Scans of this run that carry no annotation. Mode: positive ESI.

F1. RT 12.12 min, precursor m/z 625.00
Mz:98.961; int:62 | Mz:100.076; int:152 | Mz:124.087; int:130 | Mz:133.087; int:57 | Mz:142.940; int:144 | Mz:201.047; int:307 | Mz:229.142; int:60 | Mz:279.094; int:326 | Mz:280.097; int:54 | Mz:290.192; int:64
Mz:301.078; int:69 | Mz:367.190; int:999 | Mz:368.194; int:147 | Mz:369.189; int:55 | Mz:383.164; int:69 | Mz:399.307; int:54 | Mz:443.334; int:106 | Mz:448.211; int:156 | Mz:457.348; int:67 | Mz:487.362; int:78
Mz:501.379; int:58 | Mz:540.462; int:49 | Mz:547.347; int:61 | Mz:569.361; int:66 | Mz:583.392; int:413 | Mz:583.894; int:274 | Mz:584.394; int:105 | Mz:591.374; int:68

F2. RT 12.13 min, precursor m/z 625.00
Mz:98.962; int:62 | Mz:100.076; int:176 | Mz:124.087; int:130 | Mz:133.087; int:50 | Mz:142.939; int:119 | Mz:201.047; int:335 | Mz:279.094; int:344 | Mz:280.098; int:65 | Mz:290.191; int:67 | Mz:301.076; int:75
Mz:367.189; int:999 | Mz:368.192; int:160 | Mz:383.164; int:75 | Mz:399.309; int:73 | Mz:413.324; int:67 | Mz:443.334; int:118 | Mz:448.212; int:143 | Mz:457.351; int:91 | Mz:487.360; int:82 | Mz:501.376; int:55
Mz:531.387; int:51 | Mz:547.346; int:67 | Mz:569.355; int:62 | Mz:583.391; int:461 | Mz:583.893; int:279 | Mz:584.393; int:99 | Mz:591.373; int:55 | Mz:605.411; int:53

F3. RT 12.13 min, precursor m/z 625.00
Mz:98.963; int:77 | Mz:100.076; int:178 | Mz:124.088; int:142 | Mz:133.086; int:56 | Mz:142.939; int:121 | Mz:201.047; int:358 | Mz:229.141; int:57 | Mz:279.094; int:350 | Mz:280.097; int:62 | Mz:290.190; int:55
Mz:301.077; int:68 | Mz:367.189; int:999 | Mz:368.193; int:160 | Mz:383.163; int:82 | Mz:399.309; int:73 | Mz:413.323; int:77 | Mz:443.334; int:125 | Mz:448.213; int:185 | Mz:457.351; int:90 | Mz:487.362; int:78
Mz:501.376; int:59 | Mz:547.347; int:67 | Mz:583.391; int:460 | Mz:583.893; int:280 | Mz:584.395; int:110 | Mz:591.373; int:59 | Mz:601.506; int:78 | Mz:605.411; int:55

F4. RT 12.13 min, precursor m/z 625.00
Mz:95.086; int:86 | Mz:98.962; int:78 | Mz:100.076; int:196 | Mz:124.088; int:142 | Mz:133.087; int:65 | Mz:142.939; int:133 | Mz:201.047; int:370 | Mz:229.142; int:62 | Mz:279.094; int:362 | Mz:280.097; int:65
Mz:290.192; int:82 | Mz:301.076; int:83 | Mz:319.299; int:82 | Mz:367.189; int:999 | Mz:368.192; int:164 | Mz:383.163; int:66 | Mz:399.308; int:74 | Mz:413.323; int:76 | Mz:429.316; int:59 | Mz:443.335; int:131
Mz:448.211; int:195 | Mz:457.351; int:89 | Mz:487.359; int:85 | Mz:547.346; int:60 | Mz:583.391; int:485 | Mz:583.893; int:298 | Mz:584.394; int:117 | Mz:601.504; int:126

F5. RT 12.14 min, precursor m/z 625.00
Mz:81.071; int:81 | Mz:95.086; int:124 | Mz:98.961; int:68 | Mz:100.076; int:197 | Mz:109.101; int:87 | Mz:121.101; int:64 | Mz:124.087; int:141 | Mz:133.086; int:65 | Mz:142.940; int:120 | Mz:201.047; int:381
Mz:279.094; int:373 | Mz:283.263; int:86 | Mz:290.192; int:74 | Mz:301.076; int:80 | Mz:319.299; int:170 | Mz:367.189; int:999 | Mz:368.193; int:173 | Mz:383.164; int:79 | Mz:399.308; int:76 | Mz:413.323; int:85
Mz:443.334; int:137 | Mz:448.211; int:248 | Mz:457.351; int:89 | Mz:487.362; int:88 | Mz:583.391; int:564 | Mz:583.894; int:313 | Mz:584.395; int:113 | Mz:601.503; int:168

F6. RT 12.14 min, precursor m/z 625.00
Mz:81.071; int:123 | Mz:95.086; int:170 | Mz:98.962; int:77 | Mz:100.076; int:193 | Mz:109.102; int:162 | Mz:123.118; int:82 | Mz:124.087; int:144 | Mz:142.939; int:138 | Mz:201.047; int:378 | Mz:279.094; int:419
Mz:283.263; int:114 | Mz:301.076; int:101 | Mz:301.289; int:102 | Mz:311.295; int:91 | Mz:319.300; int:287 | Mz:336.326; int:98 | Mz:367.189; int:999 | Mz:368.193; int:148 | Mz:399.308; int:79 | Mz:443.334; int:146
Mz:448.210; int:237 | Mz:457.349; int:97 | Mz:487.361; int:100 | Mz:522.598; int:138 | Mz:583.392; int:562 | Mz:583.893; int:323 | Mz:584.395; int:128 | Mz:601.503; int:183

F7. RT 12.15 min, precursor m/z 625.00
Mz:81.070; int:138 | Mz:95.086; int:231 | Mz:100.076; int:199 | Mz:109.101; int:175 | Mz:121.101; int:113 | Mz:123.116; int:103 | Mz:124.087; int:167 | Mz:142.940; int:133 | Mz:201.046; int:394 | Mz:279.094; int:460
Mz:283.264; int:199 | Mz:301.289; int:134 | Mz:311.295; int:161 | Mz:319.300; int:425 | Mz:320.304; int:98 | Mz:336.325; int:133 | Mz:367.189; int:999 | Mz:368.194; int:150 | Mz:443.334; int:132 | Mz:448.210; int:239
Mz:457.350; int:96 | Mz:487.361; int:103 | Mz:522.598; int:356 | Mz:523.600; int:134 | Mz:583.392; int:582 | Mz:583.894; int:357 | Mz:584.394; int:128 | Mz:601.501; int:169

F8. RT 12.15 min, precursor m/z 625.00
Mz:81.070; int:172 | Mz:95.086; int:290 | Mz:100.076; int:220 | Mz:109.102; int:213 | Mz:121.101; int:130 | Mz:123.117; int:123 | Mz:124.087; int:153 | Mz:135.117; int:118 | Mz:142.939; int:118 | Mz:201.047; int:423
Mz:279.094; int:414 | Mz:283.264; int:226 | Mz:301.289; int:180 | Mz:311.295; int:197 | Mz:319.300; int:486 | Mz:320.302; int:107 | Mz:336.326; int:146 | Mz:367.189; int:999 | Mz:368.194; int:164 | Mz:443.334; int:141
Mz:448.212; int:270 | Mz:457.351; int:127 | Mz:522.598; int:779 | Mz:523.601; int:271 | Mz:583.391; int:576 | Mz:583.894; int:366 | Mz:584.396; int:142 | Mz:601.503; int:128

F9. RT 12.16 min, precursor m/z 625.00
Mz:81.070; int:134 | Mz:95.086; int:195 | Mz:100.076; int:166 | Mz:109.102; int:177 | Mz:121.101; int:96 | Mz:123.117; int:84 | Mz:124.087; int:116 | Mz:135.118; int:90 | Mz:142.939; int:82 | Mz:201.047; int:320
Mz:279.094; int:331 | Mz:283.264; int:194 | Mz:301.077; int:79 | Mz:301.289; int:113 | Mz:311.295; int:155 | Mz:319.301; int:341 | Mz:336.327; int:107 | Mz:367.189; int:657 | Mz:368.194; int:102 | Mz:443.336; int:109
Mz:448.211; int:219 | Mz:457.350; int:77 | Mz:487.361; int:79 | Mz:522.598; int:999 | Mz:523.601; int:347 | Mz:583.392; int:408 | Mz:583.893; int:265 | Mz:584.393; int:90

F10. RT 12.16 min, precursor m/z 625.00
Mz:81.071; int:88 | Mz:95.086; int:122 | Mz:100.077; int:131 | Mz:109.101; int:85 | Mz:123.117; int:60 | Mz:124.087; int:78 | Mz:135.117; int:60 | Mz:142.939; int:66 | Mz:201.047; int:243 | Mz:279.094; int:246
Mz:283.264; int:117 | Mz:301.075; int:58 | Mz:301.290; int:68 | Mz:311.295; int:113 | Mz:319.300; int:221 | Mz:336.326; int:62 | Mz:367.189; int:478 | Mz:368.194; int:75 | Mz:443.333; int:83 | Mz:448.210; int:154
Mz:457.350; int:65 | Mz:487.362; int:62 | Mz:522.597; int:999 | Mz:523.601; int:370 | Mz:524.604; int:59 | Mz:583.391; int:318 | Mz:583.892; int:205 | Mz:584.394; int:88

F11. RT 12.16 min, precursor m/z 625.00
Mz:81.070; int:48 | Mz:95.086; int:80 | Mz:100.076; int:106 | Mz:109.102; int:67 | Mz:124.087; int:78 | Mz:142.939; int:50 | Mz:201.047; int:208 | Mz:279.094; int:204 | Mz:283.264; int:105 | Mz:301.076; int:50
Mz:301.289; int:42 | Mz:311.295; int:80 | Mz:319.300; int:131 | Mz:336.326; int:45 | Mz:367.189; int:393 | Mz:368.193; int:62 | Mz:399.308; int:43 | Mz:443.335; int:77 | Mz:448.210; int:141 | Mz:457.349; int:46
Mz:487.360; int:46 | Mz:522.598; int:999 | Mz:523.601; int:373 | Mz:524.605; int:52 | Mz:583.392; int:283 | Mz:583.893; int:179 | Mz:584.394; int:76 | Mz:606.395; int:58

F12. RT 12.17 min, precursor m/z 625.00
Mz:95.086; int:54 | Mz:100.076; int:104 | Mz:109.102; int:44 | Mz:124.087; int:74 | Mz:133.087; int:50 | Mz:142.938; int:42 | Mz:201.047; int:198 | Mz:279.094; int:203 | Mz:283.264; int:90 | Mz:301.077; int:47
Mz:311.295; int:78 | Mz:319.300; int:79 | Mz:367.189; int:354 | Mz:368.192; int:55 | Mz:399.309; int:43 | Mz:413.324; int:44 | Mz:443.333; int:69 | Mz:448.211; int:145 | Mz:457.350; int:48 | Mz:487.362; int:46
Mz:522.597; int:999 | Mz:523.601; int:357 | Mz:524.603; int:58 | Mz:583.392; int:260 | Mz:583.894; int:166 | Mz:584.392; int:77 | Mz:606.396; int:101 | Mz:606.896; int:61

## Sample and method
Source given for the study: cover crops
Preparation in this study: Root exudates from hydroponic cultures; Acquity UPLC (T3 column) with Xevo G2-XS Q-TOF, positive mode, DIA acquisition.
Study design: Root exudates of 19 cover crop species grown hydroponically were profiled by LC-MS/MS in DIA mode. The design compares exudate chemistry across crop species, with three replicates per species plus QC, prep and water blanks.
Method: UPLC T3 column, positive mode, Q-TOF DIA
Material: root exudate
Setting: hydroponic
Title: CoverCrop RootExudates LCMS/MS DIA
